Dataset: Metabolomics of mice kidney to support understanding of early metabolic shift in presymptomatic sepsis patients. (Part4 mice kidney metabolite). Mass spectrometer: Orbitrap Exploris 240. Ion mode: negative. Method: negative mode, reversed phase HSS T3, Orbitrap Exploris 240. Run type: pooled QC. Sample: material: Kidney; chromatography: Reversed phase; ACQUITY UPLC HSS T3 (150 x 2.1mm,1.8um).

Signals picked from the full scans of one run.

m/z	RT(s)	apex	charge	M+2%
346.962	347	7.5e4	-	-
358.071	347	6.3e4	-	-
303.081	347	5.9e4	-	-
347.031	347	5.7e4	-	-
527.109	348	4.2e5	-	-
259.130	348	4.0e5	1	-
272.023	348	3.0e5	-	-
543.108	348	2.1e5	-	-
507.131	348	2.0e5	-	-
194.046	348	1.9e5	-	-
417.953	348	1.0e5	-	-
366.983	348	9.3e4	-	-
256.077	348	8.6e4	-	-
370.995	348	8.0e4	1	-
353.967	348	7.8e4	-	-
545.105	348	6.7e4	-	-
355.965	348	6.6e4	-	-
589.285	349	9.2e4	2	-
385.008	349	9.0e4	-	-
380.031	349	6.7e4	-	-
669.791	349	6.1e4	-	-
370.002	349	5.8e4	-	-
247.112	349	3.9e5	1	-
272.162	349	1.2e5	-	-
348.160	349	8.3e4	-	-
374.981	349	5.8e4	1	-
358.198	350	3.1e5	1	-
286.177	350	2.3e5	-	-
400.170	350	5.8e4	-	-
245.114	351	2.5e5	-	-
332.031	351	1.5e5	-	-
322.003	351	1.1e5	-	-
227.104	351	1.1e5	-	-
311.974	351	9.8e4	-	-
473.187	351	6.4e4	-	-
366.015	351	1.8e5	-	-
355.987	351	1.6e5	-	-
590.230	351	1.2e5	-	-
473.147	351	1.1e5	-	-
549.235	351	1.1e5	-	-
344.183	351	9.3e4	-	-
509.123	351	8.7e4	-	-
348.995	351	8.3e4	-	-
130.087	351	7.7e4	-	-
514.211	351	7.0e4	-	-
539.232	351	6.8e4	-	-
502.173	352	4.5e5	-	-
327.986	352	4.5e5	-	-
301.049	352	2.7e5	-	-
300.041	352	2.3e5	-	-
291.021	352	2.1e5	-	-
512.213	352	2.0e5	-	-
494.141	352	1.9e5	-	-
403.256	352	1.7e5	-	-
290.013	352	1.4e5	-	-
326.997	352	1.3e5	-	-
269.112	352	1.1e5	-	-
303.050	352	1.1e5	-	-
446.980	352	1.0e5	-	-
476.237	352	9.0e4	-	-
344.051	352	8.8e4	-	-
414.034	352	8.4e4	-	-
542.750	352	8.0e4	-	-
334.023	352	7.6e4	-	-
157.135	352	7.4e4	-	-
329.983	352	7.3e4	-	-
328.994	352	7.2e4	-	-
342.052	352	7.0e4	-	-
369.036	352	6.7e4	-	-
317.093	352	6.5e4	-	-
404.005	352	6.2e4	-	-
371.230	352	5.9e4	-	-
305.045	352	5.7e4	-	-
486.179	353	1.5e5	-	-
524.152	353	6.7e4	-	-
416.165	353	3.4e5	1	-
338.149	353	3.1e5	-	-
345.128	353	3.0e5	-	-
356.000	353	2.3e5	1	65
304.130	353	2.3e5	-	-
322.020	353	1.5e5	-	-
340.145	353	1.3e5	-	-
172.868	353	1.2e5	-	-
500.284	353	1.1e5	-	-
302.161	353	1.0e5	-	-
387.225	353	9.2e4	-	-
288.157	353	8.9e4	-	-
302.172	353	8.5e4	-	-
348.177	353	7.9e4	-	-
299.122	353	6.6e4	-	-
534.315	353	5.8e4	-	-
520.289	354	1.3e5	-	-
393.191	354	1.2e5	-	-
471.208	354	1.2e5	-	-
724.820	354	9.0e4	2	-
239.903	355	1.4e5	-	-
279.084	355	1.1e5	-	-
185.845	355	9.7e4	-	-
197.902	355	9.4e4	-	-
459.171	355	9.2e4	-	-
307.856	355	8.6e4	-	-
677.333	355	8.1e4	-	-
381.154	355	7.7e4	-	-
123.902	355	7.2e4	-	-
391.198	355	7.2e4	-	-
408.176	355	6.2e4	-	-
352.164	355	6.0e4	-	-
318.109	355	5.9e4	-	-
215.868	355	3.7e5	-	-
125.873	355	3.5e5	-	-
217.866	355	2.4e5	-	-
127.870	355	2.1e5	-	-
211.918	355	1.6e5	-	-
207.837	355	9.7e4	-	-
221.842	355	9.1e4	-	-
564.279	355	8.0e4	-	-
497.237	356	1.2e5	-	-
358.198	356	8.7e4	-	-
93.035	356	8.2e4	-	-
711.284	356	6.2e4	2	-
253.119	357	1.4e5	-	-
345.178	357	1.0e5	-	-
302.136	357	7.7e4	-	-
149.887	357	7.3e4	-	-
533.346	357	6.9e4	-	-
354.020	357	3.6e5	-	-
356.017	357	2.0e5	-	-
459.319	357	1.8e5	-	-
548.207	357	1.7e5	-	-
311.107	357	1.4e5	1	-
286.177	357	1.3e5	-	-
558.236	357	1.3e5	-	-
329.081	357	1.3e5	-	-
355.028	357	1.2e5	-	-
319.052	357	1.1e5	-	-
386.204	357	9.2e4	-	-
357.025	357	8.4e4	-	-
826.935	357	7.4e4	-	-
328.073	357	6.8e4	-	-
331.081	357	6.3e4	-	-
421.209	357	6.0e4	-	-
393.001	357	5.8e4	-	-
297.143	357	5.8e4	-	-
678.278	358	1.5e5	-	-
664.347	358	1.0e5	-	-
700.364	358	1.0e5	-	-
248.079	358	9.2e4	-	-
294.084	358	8.9e4	-	-
422.194	358	6.7e4	-	-
655.306	358	6.2e4	-	-
372.944	358	6.1e4	-	-
241.119	359	1.8e5	-	-
373.123	359	1.7e5	-	-
332.146	359	1.5e5	-	-
358.047	359	1.4e5	1	-
865.383	359	1.3e5	1	36
281.112	359	1.2e5	-	-
313.049	359	9.8e4	-	-
707.840	359	9.1e4	2	-
348.018	359	8.3e4	-	-
330.204	359	3.5e5	1	-
187.061	359	2.0e5	-	-
641.346	359	1.6e5	2	-
275.949	359	7.1e4	-	-
383.995	359	6.7e4	-	-
868.413	360	2.6e5	2	-
186.077	360	1.3e5	-	-
344.031	361	9.8e4	-	-
471.207	361	8.0e4	-	-
230.997	361	4.4e5	1	-
300.193	361	2.9e5	1	-
227.997	361	1.7e5	-	-
130.087	361	1.5e5	-	-
359.107	361	1.3e5	-	-
267.096	361	9.7e4	-	-
332.125	361	8.4e4	-	-
338.149	361	7.3e4	-	-
947.507	361	5.8e4	-	-
414.186	362	1.7e5	-	-
288.157	362	1.2e5	-	-
651.782	362	7.2e4	2	-
843.495	362	6.9e4	-	-
315.168	362	6.6e4	-	-
371.230	363	2.7e5	1	-
408.077	363	1.8e5	-	-
319.984	363	1.5e5	-	-
264.957	363	1.1e5	-	-
274.986	363	1.0e5	-	-
309.955	363	9.9e4	-	-
254.928	363	9.6e4	-	-
240.135	363	7.9e4	-	-
330.167	363	7.8e4	-	-
601.311	363	7.8e4	1	-
308.125	363	7.1e4	-	-
319.097	363	2.5e5	-	-
321.985	363	1.4e5	-	-
347.089	363	1.2e5	-	-
318.167	363	1.1e5	-	-
373.173	363	1.0e5	-	-
350.172	363	1.0e5	1	-
332.013	363	9.6e4	-	-
199.109	363	8.4e4	-	-
428.044	363	7.9e4	-	-
449.252	363	7.5e4	-	-
357.961	363	6.1e4	-	-
584.758	364	3.6e5	2	-
365.097	364	1.6e5	-	-
350.021	364	1.6e5	-	-
407.144	364	1.5e5	-	-
339.992	364	1.4e5	-	-
438.073	364	1.1e5	-	-
375.968	364	9.7e4	-	-
448.137	364	8.9e4	-	-
430.231	364	7.8e4	-	-
422.192	364	6.9e4	-	-
351.028	364	6.6e4	-	-
370.121	364	6.3e4	-	-
171.012	365	1.6e5	-	-
329.031	365	1.5e5	-	-
473.187	365	1.0e5	-	-
549.245	365	5.7e4	-	-
582.289	365	3.5e5	-	-
334.144	365	2.0e5	-	-
261.007	365	1.6e5	-	-
212.002	365	1.6e5	-	-
423.037	365	1.0e5	-	-
416.165	365	1.0e5	-	-
770.416	365	8.6e4	-	-
413.008	365	7.3e4	-	-
359.194	365	7.2e4	-	-
320.129	365	7.2e4	-	-
202.108	365	6.5e4	-	-
238.075	365	6.4e4	-	-
316.188	365	6.4e4	-	-
395.170	365	6.4e4	-	-
628.848	366	3.7e5	2	-
302.172	366	2.9e5	-	-
684.332	366	9.5e4	-	-
387.188	366	8.8e4	-	-
375.170	366	7.4e4	-	-
318.149	366	7.4e4	-	-
445.054	366	7.0e4	-	-
602.261	366	6.2e4	-	-
366.167	366	6.0e4	-	-
487.253	366	6.0e4	-	-
354.020	367	3.0e5	-	-
548.207	367	2.0e5	-	-
357.251	367	1.8e5	-	-
356.017	367	1.7e5	-	-
558.236	367	1.5e5	-	-
329.081	367	1.3e5	-	-
204.030	367	1.2e5	-	-
465.097	367	1.2e5	-	-
355.028	367	1.1e5	-	-
366.180	367	1.1e5	-	-
319.052	367	1.0e5	-	-
269.066	367	9.4e4	-	-
357.025	367	9.3e4	-	-
328.073	367	7.3e4	-	-
372.083	367	6.1e4	-	-
320.162	367	1.7e5	-	-
674.342	367	1.6e5	2	-
852.941	367	8.5e4	-	-
406.050	368	2.9e5	-	-
402.149	368	2.0e5	-	-
396.021	368	2.0e5	-	-
375.120	368	1.6e5	-	-
394.198	368	1.1e5	-	-
158.073	368	1.1e5	-	-
385.993	368	9.8e4	-	-
315.117	368	9.3e4	-	-
329.183	368	8.6e4	-	-
504.231	368	8.2e4	-	-
614.352	368	6.4e4	-	-
116.035	369	3.8e5	-	-
875.420	369	2.7e5	2	-
274.120	369	2.2e5	-	-
408.177	369	1.9e5	1	-
233.103	369	1.4e5	-	-
491.291	369	1.3e5	1	-
302.086	369	1.2e5	-	-
245.114	369	1.1e5	-	-
472.278	369	1.0e5	-	-
276.981	369	7.8e4	-	-
287.010	369	6.8e4	-	-
348.005	369	4.0e5	-	-
260.104	369	3.9e5	1	-
227.140	369	3.3e5	-	-
418.256	369	3.2e5	-	-
349.013	369	3.1e5	-	-
555.279	369	2.8e5	-	-
385.257	369	1.9e5	-	-
642.322	369	1.8e5	-	-
485.225	369	1.6e5	1	-
378.167	369	1.6e5	1	-
350.172	369	1.6e5	-	-
286.177	369	1.6e5	-	-
414.185	369	1.5e5	-	-
271.070	369	1.5e5	-	-
464.165	369	1.3e5	-	-
343.148	369	1.2e5	-	-
532.162	369	1.2e5	-	-
386.149	369	1.1e5	-	-
364.188	369	1.1e5	-	-
876.364	369	1.1e5	-	-
431.287	369	1.1e5	-	-
774.354	369	9.9e4	2	-
398.187	369	9.6e4	-	-
338.984	369	9.4e4	-	-
407.143	369	9.4e4	-	-
832.848	369	9.0e4	-	-
394.010	369	8.6e4	-	-
297.143	369	8.5e4	-	-
370.084	369	8.1e4	-	-
600.320	369	7.2e4	-	-
337.976	369	6.5e4	-	-
336.169	369	6.2e4	-	-
417.000	369	6.1e4	-	-
471.207	369	6.0e4	-	-
248.060	370	2.1e5	-	-
552.782	370	2.1e5	-	-
145.051	370	2.0e5	-	-
366.214	370	1.7e5	-	-
318.167	370	1.7e5	-	-
346.209	370	1.6e5	-	-
324.133	370	1.6e5	-	-
575.304	370	1.4e5	-	-
300.204	370	1.1e5	-	-
518.320	370	8.1e4	-	-
394.162	370	7.6e4	-	-
187.061	370	6.0e4	-	-
859.407	371	1.7e5	2	-
432.160	371	8.2e4	-	-
380.146	371	6.1e4	-	-
509.213	371	4.5e5	1	31
380.031	371	4.0e5	1	-
370.002	371	2.9e5	1	34
117.056	371	2.1e5	-	-
536.233	371	1.5e5	-	-
587.230	371	1.5e5	-	-
325.005	371	1.3e5	-	-
335.034	371	1.1e5	-	-
441.210	371	1.0e5	-	-
142.051	371	8.8e4	-	-
148.044	371	8.1e4	-	-
303.096	371	7.9e4	-	-
437.253	371	5.7e4	-	-
354.144	371	5.6e4	-	-
364.036	372	4.1e5	1	-
354.007	372	3.9e5	1	28
531.246	372	2.9e5	-	-
416.165	372	1.9e5	1	-
338.149	372	1.9e5	-	-
501.236	372	1.7e5	-	-
274.986	372	1.6e5	-	-
389.984	372	1.5e5	-	-
359.974	372	1.5e5	-	-
399.188	372	1.4e5	-	-
333.107	372	1.3e5	-	-
189.077	372	1.2e5	-	-
359.194	372	1.2e5	-	-
391.981	372	1.1e5	-	-
254.928	372	1.1e5	1	55
500.235	372	8.6e4	-	-
361.971	372	8.5e4	-	-
340.146	372	6.9e4	-	-
360.982	372	6.8e4	-	-
544.224	372	6.6e4	-	-
306.004	372	6.5e4	-	-
197.043	372	6.4e4	-	-
269.984	372	6.3e4	-	-
214.033	372	5.7e4	-	-
272.162	373	2.5e5	-	-
319.984	373	1.9e5	-	-
259.130	373	1.5e5	-	-
514.213	373	1.4e5	-	-
436.197	373	1.2e5	1	-
733.387	373	1.1e5	2	-
770.851	373	1.0e5	2	-
309.955	373	9.3e4	-	-
360.178	373	9.3e4	-	-
371.230	373	8.0e4	-	-
215.002	373	7.3e4	-	-
99.045	373	6.8e4	-	-
910.502	373	6.1e4	-	-
400.220	373	6.0e4	-	-
389.222	373	5.8e4	-	-
158.082	373	3.6e5	-	-
582.362	373	1.9e5	-	-
470.226	373	1.7e5	1	-
308.099	373	1.6e5	-	-
392.182	373	1.6e5	-	-
388.172	373	1.2e5	-	-
517.288	373	1.1e5	-	-
429.160	373	1.0e5	-	-
351.143	373	8.6e4	-	-
315.168	373	7.8e4	-	-
712.437	373	7.6e4	-	-
423.202	374	3.1e5	1	30
450.221	374	1.7e5	-	-
